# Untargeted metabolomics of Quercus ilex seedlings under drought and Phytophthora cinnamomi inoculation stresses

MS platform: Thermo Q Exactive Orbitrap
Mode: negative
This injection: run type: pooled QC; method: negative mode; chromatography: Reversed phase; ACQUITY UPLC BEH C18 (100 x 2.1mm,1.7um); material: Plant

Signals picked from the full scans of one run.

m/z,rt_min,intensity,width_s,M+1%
421.2076,6.69,7.9e5,3,-
341.1000,6.69,6.7e5,3,-
535.2017,6.69,5.7e5,4,-
463.2543,6.69,4.6e5,9,-
130.9439,6.71,3.4e6,15,-
547.2387,6.71,2.9e6,4,28
445.2437,6.71,1.6e6,4,25
519.1135,6.71,6.5e5,3,-
599.2332,6.71,5.5e5,3,-
471.1289,6.71,5.3e5,3,-
479.1547,6.71,4.4e5,4,-
384.9346,6.72,4.2e6,16,-
645.2731,6.72,2.2e6,3,33
597.1240,6.72,2.1e6,3,-
415.1967,6.72,1.6e6,7,-
551.1762,6.72,8.7e5,4,-
503.1764,6.72,8.2e5,3,-
520.9089,6.72,7.6e5,15,-
489.1761,6.72,6.9e5,3,-
629.2569,6.72,6.8e5,3,-
711.1168,6.72,5.4e5,3,-
473.2020,6.72,5.3e5,8,-
443.2281,6.72,5.1e5,5,-
518.2310,6.72,4.8e5,7,-
375.1654,6.72,4.6e5,4,-
553.2281,6.73,3.9e6,3,26
431.1916,6.73,3.8e6,4,22
417.1761,6.73,2.3e6,4,20
585.2333,6.73,2.2e6,3,-
535.2383,6.73,1.6e6,5,29
569.1632,6.73,1.5e6,3,-
581.1863,6.73,1.5e6,3,-
495.1616,6.73,1.5e6,3,-
621.2157,6.73,1.3e6,5,35
523.2177,6.73,1.2e6,4,31
471.1862,6.73,1.1e6,3,-
341.1234,6.73,6.8e5,2,-
533.2595,6.73,6.7e5,5,-
557.1856,6.73,5.8e5,4,-
509.2022,6.73,5.3e5,8,-
455.1707,6.73,5.2e5,3,-
471.1655,6.75,3.6e6,3,28
463.2181,6.75,2.6e6,5,24
579.2263,6.75,2.4e6,4,25
461.2386,6.75,1.4e6,12,-
643.2382,6.75,1.3e6,4,40
387.1654,6.75,1.2e6,4,-
317.1598,6.75,1.1e6,4,-
509.1647,6.75,7.4e5,4,27
598.4181,6.75,6.2e5,3,-
225.1129,6.75,4.6e5,2,-
853.5757,6.76,1.5e6,5,52
93.0668,6.76,1.3e6,3,-
531.2055,6.76,1.0e6,6,26
523.2388,6.76,1.0e6,4,-
902.5635,6.76,8.0e5,4,50
462.1670,6.76,6.0e5,3,-
185.1180,6.78,4.1e6,4,12
93.0686,6.78,1.5e6,3,-
908.5159,6.78,1.5e6,4,47
293.0487,6.78,1.1e6,8,-
790.5778,6.78,1.0e6,3,48
972.5607,6.78,7.5e5,3,-
511.2166,6.78,6.2e5,7,-
481.2285,6.78,5.3e5,6,-
966.5424,6.78,4.2e5,3,-
501.1763,6.79,2.2e6,3,26
922.5317,6.79,1.7e6,6,62
92.9551,6.79,1.6e6,3,-
589.2479,6.79,1.2e6,4,29
495.1866,6.79,8.6e5,5,-
113.5553,6.79,6.9e5,10,-
112.4194,6.79,6.6e5,7,-
489.1034,6.79,6.5e5,4,32
443.1916,6.79,6.3e5,6,37
550.2577,6.79,5.5e5,6,-
213.1131,6.79,4.2e5,3,-
152.9778,6.80,1.8e6,61,-
395.1468,6.80,1.3e6,3,-
613.2283,6.80,1.3e6,4,34
477.1974,6.80,1.1e6,4,-
477.2335,6.82,2.9e6,4,22
557.1632,6.82,2.9e6,8,-
585.2333,6.82,2.6e6,4,-
507.1964,6.82,2.5e6,8,-
581.3159,6.82,1.4e6,3,34
631.2389,6.82,1.3e6,4,-
603.2441,6.82,9.1e5,4,39
467.3231,6.82,7.7e5,3,-
641.1663,6.82,7.3e5,8,-
431.1916,6.83,4.5e6,7,19
551.1761,6.83,1.8e6,3,-
583.2385,6.83,1.1e6,13,30
557.2596,6.83,1.0e6,4,27
587.2499,6.83,1.0e6,2,-
505.2287,6.83,8.1e5,5,35
241.1077,6.83,7.1e5,5,-
427.1963,6.83,5.6e5,4,-
446.1719,6.84,2.0e6,4,-
577.2106,6.84,1.1e6,5,27
